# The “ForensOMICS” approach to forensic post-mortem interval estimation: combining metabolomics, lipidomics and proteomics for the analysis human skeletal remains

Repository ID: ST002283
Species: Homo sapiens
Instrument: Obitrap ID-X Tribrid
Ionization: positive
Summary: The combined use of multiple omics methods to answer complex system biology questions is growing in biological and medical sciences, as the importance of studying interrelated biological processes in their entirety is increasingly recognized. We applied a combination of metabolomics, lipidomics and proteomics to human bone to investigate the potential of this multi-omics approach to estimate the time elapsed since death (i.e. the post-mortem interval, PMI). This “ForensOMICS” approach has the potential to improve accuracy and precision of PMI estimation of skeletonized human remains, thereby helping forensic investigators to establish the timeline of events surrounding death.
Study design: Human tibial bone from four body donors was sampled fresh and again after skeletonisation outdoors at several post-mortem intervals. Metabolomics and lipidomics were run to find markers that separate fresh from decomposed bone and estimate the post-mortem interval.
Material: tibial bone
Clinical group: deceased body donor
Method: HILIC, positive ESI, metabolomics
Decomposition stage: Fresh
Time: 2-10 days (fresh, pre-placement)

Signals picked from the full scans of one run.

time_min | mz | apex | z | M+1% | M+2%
3.08 | 394.2055 | 1.5e5 | - | - | -
3.08 | 472.2754 | 1.4e5 | - | - | -
3.08 | 398.2390 | 1.3e5 | - | - | -
3.08 | 395.1912 | 1.1e5 | - | - | -
3.08 | 449.2383 | 1.0e5 | - | - | -
3.08 | 372.2235 | 9.4e4 | - | - | -
3.08 | 217.1538 | 9.4e4 | - | - | -
3.08 | 245.1486 | 8.6e4 | - | - | -
3.08 | 384.2235 | 7.2e4 | - | - | -
3.08 | 383.2396 | 5.4e4 | - | - | -
3.08 | 258.1439 | 4.7e4 | - | - | -
3.09 | 154.0969 | 2.4e5 | - | - | -
3.09 | 180.1012 | 5.6e4 | - | - | -
3.10 | 578.3363 | 2.8e5 | 1 | 29 | -
3.10 | 136.1115 | 2.7e5 | - | - | -
3.10 | 622.3621 | 1.8e5 | 1 | 37 | -
3.10 | 727.3850 | 1.7e5 | 1 | 39 | -
3.10 | 229.1902 | 1.7e5 | - | - | -
3.10 | 230.1742 | 1.1e5 | - | - | -
3.10 | 140.0700 | 9.1e4 | - | - | -
3.11 | 270.1439 | 2.7e5 | - | - | -
3.11 | 296.1594 | 2.6e5 | - | - | -
3.11 | 991.4922 | 2.0e5 | 1 | 59 | -
3.11 | 523.2147 | 1.9e5 | 1 | 27 | -
3.11 | 127.1225 | 1.7e5 | - | - | -
3.11 | 313.1855 | 1.7e5 | - | - | -
3.11 | 281.0888 | 1.4e5 | - | - | -
3.11 | 666.3886 | 1.3e5 | 1 | 40 | -
3.11 | 530.3168 | 1.2e5 | - | - | -
3.11 | 269.1122 | 1.1e5 | - | - | -
3.11 | 321.1541 | 1.1e5 | - | - | -
3.11 | 268.1646 | 9.8e4 | - | - | -
3.11 | 310.1366 | 9.5e4 | - | - | -
3.11 | 498.2545 | 9.1e4 | - | - | -
3.11 | 132.1014 | 8.9e4 | - | - | -
3.11 | 322.1370 | 8.7e4 | - | - | -
3.11 | 539.3823 | 8.2e4 | - | - | -
3.11 | 199.1070 | 7.7e4 | - | - | -
3.11 | 339.2018 | 7.2e4 | - | - | -
3.11 | 312.1543 | 7.1e4 | - | - | -
3.11 | 772.3516 | 7.0e4 | - | - | -
3.11 | 381.2128 | 7.0e4 | - | - | -
3.11 | 120.0803 | 5.8e4 | - | - | -
3.11 | 256.1282 | 5.7e4 | - | - | -
3.11 | 371.2397 | 5.6e4 | - | - | -
3.11 | 272.1847 | 5.4e4 | - | - | -
3.11 | 506.2572 | 5.3e4 | - | - | -
3.11 | 497.2708 | 5.1e4 | - | - | -
3.11 | 478.2279 | 4.8e4 | - | - | -
3.11 | 413.2384 | 4.7e4 | - | - | -
3.12 | 335.1679 | 2.2e5 | - | - | -
3.12 | 153.0653 | 1.7e5 | - | - | -
3.12 | 157.0966 | 7.7e4 | - | - | -
3.12 | 112.0752 | 7.4e4 | - | - | -
3.12 | 444.2803 | 6.3e4 | - | - | -
3.12 | 754.4402 | 5.7e4 | - | - | -
3.12 | 274.1540 | 5.5e4 | - | - | -
3.13 | 401.2023 | 2.6e5 | - | - | -
3.13 | 184.1073 | 2.0e5 | - | - | -
3.13 | 192.1376 | 2.0e5 | - | - | -
3.13 | 309.1524 | 2.0e5 | - | - | -
3.13 | 185.0914 | 1.7e5 | - | - | -
3.13 | 421.2051 | 1.5e5 | 1 | 24 | -
3.13 | 419.3147 | 1.3e5 | - | - | -
3.13 | 428.2207 | 1.1e5 | - | - | -
3.13 | 328.1856 | 1.1e5 | - | - | -
3.13 | 484.2752 | 1.1e5 | - | - | -
3.13 | 202.1179 | 9.9e4 | - | - | -
3.13 | 452.2769 | 9.5e4 | 2 | 50 | -
3.13 | 273.0836 | 9.1e4 | - | - | -
3.13 | 710.4142 | 8.6e4 | 1 | 44 | -
3.13 | 110.0596 | 8.4e4 | - | - | -
3.13 | 284.1594 | 8.1e4 | - | - | -
3.13 | 327.1651 | 8.0e4 | - | - | -
3.13 | 923.6353 | 7.9e4 | - | - | -
3.13 | 408.2509 | 7.3e4 | - | - | -
3.13 | 387.2233 | 7.2e4 | - | - | -
3.13 | 373.2076 | 6.2e4 | - | - | -
3.13 | 158.0806 | 5.9e4 | - | - | -
3.13 | 173.0914 | 5.8e4 | - | - | -
3.13 | 458.2600 | 5.7e4 | - | - | -
3.14 | 529.2228 | 1.9e5 | 1 | 29 | -
3.14 | 771.3486 | 1.7e5 | - | - | -
3.14 | 350.0926 | 7.8e4 | - | - | -
3.14 | 287.1703 | 7.2e4 | - | - | -
3.14 | 273.1548 | 7.1e4 | - | - | -
3.14 | 464.3720 | 6.8e4 | - | - | -
3.14 | 472.2389 | 6.3e4 | - | - | -
3.14 | 201.9750 | 6.2e4 | - | - | -
3.14 | 675.5416 | 5.1e4 | - | - | -
3.14 | 291.1054 | 4.9e4 | - | - | -
3.15 | 314.1699 | 2.2e5 | 1 | 17 | -
3.15 | 115.0861 | 1.4e5 | - | - | -
3.15 | 393.3106 | 9.0e4 | - | - | -
3.15 | 315.1651 | 8.1e4 | - | - | -
3.15 | 383.2283 | 7.7e4 | - | - | -
3.15 | 269.1235 | 7.6e4 | - | - | -
3.15 | 240.1334 | 7.2e4 | - | - | -
3.15 | 231.0967 | 6.3e4 | - | - | -
3.16 | 181.0577 | 2.9e5 | - | - | -
